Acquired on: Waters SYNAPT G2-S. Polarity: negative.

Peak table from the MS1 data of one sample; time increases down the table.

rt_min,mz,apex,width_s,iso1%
0.12,306.076,2.5e3,6,-
0.25,334.878,2.1e3,9,-
0.25,282.023,1.5e3,10,-
0.25,310.017,1.3e3,19,-
0.25,357.058,1.2e3,17,26
0.29,264.012,1.2e3,15,-
0.29,258.916,9.9e2,20,-
0.33,472.832,1.0e3,16,-
0.35,162.983,1.0e3,22,-
0.54,357.058,1.2e3,8,-
0.55,174.956,3.1e3,16,-
0.55,130.966,1.1e3,9,-
0.60,134.865,1.0e3,7,-
0.69,611.142,2.2e3,4,27
0.69,160.842,1.3e4,4,-
0.69,162.839,1.2e4,4,-
0.69,164.836,3.3e3,4,-
0.71,141.868,3.8e3,4,-
0.71,143.865,1.8e3,2,-
0.71,168.887,1.2e3,4,-
0.73,426.021,2.0e3,6,23
0.73,221.012,1.4e3,2,-
0.73,662.154,9.4e2,4,-
0.73,306.076,1.6e3,2,-
0.73,187.042,1.6e3,1,-
0.75,296.616,1.4e3,3,41
0.75,233.048,3.8e3,3,-
0.75,171.048,2.5e3,3,18
0.75,215.038,1.2e3,3,20
0.76,207.994,1.0e3,2,-
0.76,232.924,1.0e3,3,-
0.76,594.239,9.6e2,1,25
0.78,361.073,1.2e4,2,-
0.78,360.072,1.6e3,3,-
0.78,346.055,1.3e3,5,13
0.79,194.905,1.3e3,4,-
0.82,535.082,3.9e4,5,38
0.82,546.073,4.6e3,5,42
0.82,662.154,4.0e3,5,-
0.82,1071.172,3.1e3,5,-
0.82,215.038,3.1e3,6,-
0.82,495.099,2.2e3,5,52
0.82,713.166,1.3e3,4,-
0.82,146.909,1.3e3,7,-
0.82,991.205,1.0e3,5,-
0.82,145.032,9.6e2,5,-
0.82,557.063,9.5e2,7,-
0.85,233.048,1.0e4,4,12
0.85,171.048,9.0e3,4,-
0.85,243.069,3.1e3,6,-
0.85,226.987,2.4e3,6,-
0.85,644.144,2.1e3,4,-
0.85,201.113,1.7e3,5,-
0.85,217.053,1.4e3,5,-
0.85,1076.401,1.3e3,5,-
0.85,273.062,1.1e3,7,-
0.85,357.087,1.1e3,5,-
0.90,248.973,2.6e3,7,-
0.90,240.871,1.3e3,5,-
0.91,238.870,9.5e2,5,-
0.98,146.908,1.0e3,2,-
0.99,130.966,4.9e3,4,-
0.99,146.961,2.8e3,4,-
0.99,284.969,1.0e3,4,-
1.01,174.956,2.0e4,4,3
1.01,178.978,1.0e4,6,4
1.01,206.973,8.3e3,4,-
1.01,304.913,7.2e3,4,-
1.01,320.886,7.0e3,4,9
1.01,190.929,4.0e3,5,-
1.01,146.939,3.2e3,15,-
1.01,134.988,3.1e3,6,-
1.01,210.949,2.9e3,6,-
1.01,162.983,2.0e3,4,-
1.01,319.889,1.9e3,4,-
1.01,136.984,1.8e3,3,-
1.01,102.949,1.4e3,23,-
1.01,189.932,1.3e3,4,-
1.01,276.896,1.1e3,3,-
1.01,158.979,1.1e3,4,-
1.01,262.858,1.1e3,5,-
1.01,336.858,9.8e2,8,-
1.04,357.058,4.6e3,8,-
1.04,331.060,1.8e3,9,24
1.04,228.959,1.5e3,4,-
1.05,256.954,2.0e3,6,-
1.05,182.955,1.1e3,11,-
1.05,311.053,1.1e3,5,-
1.06,178.880,2.0e3,10,-
1.07,155.874,2.4e3,9,-
1.08,157.872,2.0e3,9,-
1.08,180.878,1.4e3,7,-
1.36,134.866,1.6e3,21,-
1.70,248.973,2.5e3,12,-
1.79,194.906,9.6e2,2,-
1.81,132.868,1.4e3,69,-
1.93,273.061,1.1e3,21,-
1.94,146.961,1.6e3,39,-
1.98,507.144,1.8e3,48,44
2.04,329.063,2.9e3,60,-
2.21,407.040,1.7e3,55,-
2.22,146.961,1.6e3,35,-
2.45,304.913,2.0e3,52,-
2.52,182.955,1.4e3,37,16
2.54,256.955,1.4e3,64,-
2.65,184.950,9.4e2,7,-
2.78,320.886,1.7e3,83,-
2.86,228.960,1.0e3,22,-
3.79,146.939,2.2e3,87,-
3.92,166.910,1.3e3,64,-
4.03,102.949,1.1e3,32,-
4.11,194.905,2.7e3,180,-
4.16,190.928,2.8e3,115,-
4.20,340.835,1.2e3,11,-
4.29,330.879,1.0e3,16,-
4.34,326.902,2.0e3,85,-
4.48,394.889,2.1e3,56,19
4.50,240.911,2.3e3,151,-
4.73,466.853,1.0e3,5,-
4.93,150.915,1.5e3,15,-
4.99,258.916,1.6e3,82,-
5.16,398.866,1.3e3,65,-
5.39,273.033,1.7e3,4,-
5.50,384.934,1.1e3,18,-
5.92,213.074,1.6e3,46,-
5.92,145.087,9.9e2,15,-
5.97,274.063,1.1e3,7,-
6.21,243.036,2.4e3,4,-
6.31,466.853,9.7e2,11,-
6.52,330.879,1.1e3,24,-
6.58,166.910,1.2e3,58,-
6.61,398.866,1.3e3,9,-
6.62,394.889,1.9e3,71,12
6.70,213.964,1.7e3,8,-
6.70,452.921,1.1e3,8,-
6.71,248.960,3.3e3,243,-
6.71,180.973,1.6e3,129,-
6.79,384.934,1.2e3,17,-
6.79,378.917,1.3e3,44,-
7.03,310.930,1.2e3,5,-
7.09,316.947,2.5e3,52,-
7.38,384.934,1.3e3,43,-
7.51,134.865,1.1e3,23,-
7.76,378.917,1.2e3,29,-
8.19,242.943,2.0e3,178,-
8.19,378.919,1.1e3,3,-
8.34,372.986,1.3e3,9,-
8.34,132.868,9.8e2,10,-
8.41,275.059,1.0e3,14,-
8.46,146.961,9.9e2,2,-
8.50,372.986,1.1e3,6,-
8.62,275.060,1.0e3,3,-
8.77,275.060,1.2e3,7,-
8.81,331.059,1.1e3,12,-
8.81,134.865,1.1e3,13,-
8.90,112.986,2.4e3,268,-
9.00,144.045,9.8e2,5,-
9.09,275.009,1.0e3,4,-
9.11,507.144,2.5e3,70,-
9.16,686.182,1.0e3,18,-
9.26,275.059,1.5e3,23,-
9.42,357.058,2.0e3,80,-
9.62,481.145,1.0e3,8,-
9.63,340.006,1.1e3,14,-
9.68,137.024,1.1e3,14,-
9.69,686.182,1.4e3,18,-
9.73,739.325,3.2e3,5,62
9.85,261.134,1.4e3,4,-
9.86,619.286,1.4e3,24,43
9.90,227.090,1.5e3,32,-
9.92,536.097,1.5e3,46,-
9.94,477.139,1.1e3,28,-
10.02,340.974,1.1e3,82,-
10.04,187.097,3.0e3,4,-
10.04,171.103,1.2e3,28,-
10.05,209.079,1.3e3,6,-
10.12,159.103,2.5e3,40,-
10.12,321.065,1.2e3,23,-
10.12,135.971,9.5e2,14,-
10.14,600.040,3.9e3,24,56
10.18,372.985,2.9e3,39,35
10.18,360.238,1.1e3,12,-
10.22,224.165,5.2e3,9,-
10.26,333.028,6.1e3,32,-
10.26,379.033,1.3e3,24,31
10.26,152.968,1.3e3,33,-
10.26,335.025,1.2e3,24,-
10.26,229.145,1.0e3,43,-
10.29,320.067,2.0e3,16,-
10.38,273.061,1.6e5,27,17
10.38,255.051,1.7e4,27,-
10.38,319.067,8.7e3,33,24
10.38,511.108,6.6e3,17,43
10.38,391.015,1.4e3,50,-
10.44,301.056,1.3e3,33,-
10.47,331.050,3.7e3,51,-
10.52,514.283,5.3e5,5,29
10.52,582.270,9.1e3,5,29
10.56,332.051,1.1e3,22,-
10.63,512.267,1.2e4,12,27
